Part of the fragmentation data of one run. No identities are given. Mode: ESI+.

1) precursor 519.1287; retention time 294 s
Very strong (over 60%): 184.073
Strong (25 to 60%): 147.044
Medium (5 to 25%): 86.097	125.000	185.076
Weak (up to 5%): 60.081	104.107	119.049	148.047	487.101

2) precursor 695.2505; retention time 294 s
Very strong (over 60%): 147.044
Strong (25 to 60%): 319.096
Medium (5 to 25%): 50.990	117.096	119.049	145.029	160.050	167.070	177.054	187.075	191.070	289.084	301.088	309.116	321.112	351.123	448.335	471.993	584.913	620.806	626.647
Weak (up to 5%): 60.048	137.059

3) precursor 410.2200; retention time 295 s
Very strong (over 60%): 369.195
Strong (25 to 60%): 147.044	387.204
Medium (5 to 25%): 163.039	177.054	229.075	241.112	269.106	321.203	333.173	351.184	370.198

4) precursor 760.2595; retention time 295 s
Very strong (over 60%): 137.060	147.044
Medium (5 to 25%): 119.049	148.047	151.039	175.076	177.054	279.199	387.887
Weak (up to 5%): 76.915	193.143

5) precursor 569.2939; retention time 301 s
Very strong (over 60%): 331.081
Strong (25 to 60%): 569.291
Medium (5 to 25%): 147.044	332.083	409.255
Weak (up to 5%): 50.931	67.985	87.007	164.990	177.055	274.968	276.258	315.049	316.055	349.071	353.232

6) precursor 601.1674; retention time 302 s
Very strong (over 60%): 230.055	231.063
Strong (25 to 60%): 147.044	393.094
Medium (5 to 25%): 177.054	179.070	186.029	213.053	282.084	601.165
Weak (up to 5%): 77.013	91.915	111.900	118.905	119.049	145.027	148.047	185.020	205.193

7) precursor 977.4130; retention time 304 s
Very strong (over 60%): 205.047
Strong (25 to 60%): 147.044
Medium (5 to 25%): 93.934	95.049	177.054	192.040	231.061	232.071	269.114	666.151	689.375

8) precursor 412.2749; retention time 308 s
Very strong (over 60%): 412.275
Strong (25 to 60%): 307.121	325.132
Medium (5 to 25%): 245.120	330.136	348.149
Weak (up to 5%): 56.965	147.044	148.047	308.123	326.135	337.235	349.151	366.158	370.197

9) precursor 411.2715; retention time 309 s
Very strong (over 60%): 411.271
Medium (5 to 25%): 307.121	325.132
Weak (up to 5%): 107.049	147.044	163.039	177.054	245.121	330.137	348.147	366.158	369.195	370.199

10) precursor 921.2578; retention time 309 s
Very strong (over 60%): 147.044
Medium (5 to 25%): 119.049	137.060	221.081	315.086	339.085	351.087
Weak (up to 5%): 91.054	148.047	177.054	291.064	296.067	311.092	323.091	324.098	329.065

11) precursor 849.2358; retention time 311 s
Very strong (over 60%): 147.044	221.081
Strong (25 to 60%): 243.064
Medium (5 to 25%): 226.924	320.986

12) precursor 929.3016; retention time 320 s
Very strong (over 60%): 147.044
Strong (25 to 60%): 137.060	167.070	215.068	219.065	355.115
Medium (5 to 25%): 72.088	74.929	129.935	145.027	177.055	184.050	212.110	324.099	903.814

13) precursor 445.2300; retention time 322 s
Very strong (over 60%): 409.256
Strong (25 to 60%): 445.232
Medium (5 to 25%): 283.153	295.152	410.261
Weak (up to 5%): 99.080	147.044	148.858	163.995	269.135	331.081	345.854	356.083	407.241

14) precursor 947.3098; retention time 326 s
Very strong (over 60%): 161.060
Strong (25 to 60%): 133.065	147.044	207.065
Medium (5 to 25%): 105.070	119.049	162.064	175.037	189.053	191.070	193.086	205.047	429.151
Weak (up to 5%): 91.054	103.053	115.054	131.049	134.068	143.060	148.048	177.055	179.070	195.064	215.068	380.123	677.029	783.251	916.165

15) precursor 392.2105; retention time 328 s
Very strong (over 60%): 229.075	351.184	369.194
Strong (25 to 60%): 213.079	231.090	243.090	247.085	333.172
Medium (5 to 25%): 261.101	352.188	369.237	370.197	392.209
Weak (up to 5%): 55.972	56.965	95.085	134.177	197.917	211.065	219.093	225.080	275.345	333.057	334.176	379.337

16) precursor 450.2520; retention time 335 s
Very strong (over 60%): 427.236
Strong (25 to 60%): 409.226
Medium (5 to 25%): 84.960	391.215	428.239	445.247
Weak (up to 5%): 56.965	81.070	95.085	102.971	109.101	121.101	137.133	149.132	163.148	363.220	410.230	450.252

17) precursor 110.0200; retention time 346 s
Very strong (over 60%): 87.004
Medium (5 to 25%): 67.055	77.999	88.004	96.009
Weak (up to 5%): 55.055	68.058	69.045	72.937	81.034	81.070	83.061	86.007	90.948	93.045	97.010

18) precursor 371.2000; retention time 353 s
Very strong (over 60%): 335.219	371.196
Medium (5 to 25%): 147.044	181.050	336.222
Weak (up to 5%): 75.010	91.058	148.046	221.970	281.206	317.208

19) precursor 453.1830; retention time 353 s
Very strong (over 60%): 430.168
Medium (5 to 25%): 79.973	116.952	148.132	210.184	217.956	283.077	328.022	412.155

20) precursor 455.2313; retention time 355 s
Very strong (over 60%): 335.189
Strong (25 to 60%): 317.178
Medium (5 to 25%): 336.191	353.199
Weak (up to 5%): 74.099	93.910	107.124	291.222	327.104	354.203	358.203	409.221

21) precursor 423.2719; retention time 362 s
Very strong (over 60%): 423.270
Strong (25 to 60%): 67.055
Medium (5 to 25%): 73.018	81.070	109.101

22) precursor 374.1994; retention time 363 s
Very strong (over 60%): 315.163	333.172
Strong (25 to 60%): 335.219	351.185
Medium (5 to 25%): 255.231	316.167	333.205	336.223
Weak (up to 5%): 56.965	67.054	213.127	350.174

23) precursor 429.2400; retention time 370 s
Very strong (over 60%): 393.261
Medium (5 to 25%): 394.264	429.237
Weak (up to 5%): 93.998

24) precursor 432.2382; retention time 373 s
Very strong (over 60%): 393.261	394.264
Medium (5 to 25%): 395.267	432.239
Weak (up to 5%): 72.954	74.890	127.921	196.816	352.175

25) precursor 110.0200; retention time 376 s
Very strong (over 60%): 87.004
Medium (5 to 25%): 67.055	77.999	96.009
Weak (up to 5%): 55.055	69.045	72.937	79.054	81.034	81.070	86.006	88.004	90.948	93.045	97.009

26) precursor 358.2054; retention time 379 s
Very strong (over 60%): 335.189
Strong (25 to 60%): 317.178
Medium (5 to 25%): 336.192	353.200
Weak (up to 5%): 55.975	56.965	94.019	128.986	239.224	269.234	304.323	318.182	333.173	358.205

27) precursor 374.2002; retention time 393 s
Very strong (over 60%): 351.184
Strong (25 to 60%): 333.173	369.195
Medium (5 to 25%): 352.188
Weak (up to 5%): 56.965	136.942	143.034	281.153	374.200

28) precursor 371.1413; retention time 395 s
Very strong (over 60%): 243.083	325.110	348.125
Strong (25 to 60%): 241.031
Medium (5 to 25%): 70.958	72.937	189.036	227.052	229.030	244.086	259.041	307.099	330.115	349.131
Weak (up to 5%): 57.070	62.040	91.054	95.049	145.101

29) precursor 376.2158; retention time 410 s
Very strong (over 60%): 353.200
Strong (25 to 60%): 335.189
Medium (5 to 25%): 239.095	241.110	253.111	269.105	323.188	336.193	354.204	371.210
Weak (up to 5%): 56.965	98.932	235.098	239.117	245.104	251.094	257.107	259.120	271.121	287.114	301.834	305.180	317.178	341.202	372.212	376.214

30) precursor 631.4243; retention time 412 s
Very strong (over 60%): 335.189	353.200
Medium (5 to 25%): 213.080	231.091	253.112
Weak (up to 5%): 229.075	247.082	259.859	269.107	317.179	336.193	371.213

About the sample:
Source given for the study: C57BL/6N
Mass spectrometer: Q Exactive
Latitude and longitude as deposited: 42.06 N, 87.67 W
Method: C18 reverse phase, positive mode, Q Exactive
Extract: methanol-water (1:1)
Time: pre sleep deprivation
Material: rodent bedding
Data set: ONR Primary - Stool
Keywords: sleep, GNPS, ONR, Stool, Metabolomics
Accession: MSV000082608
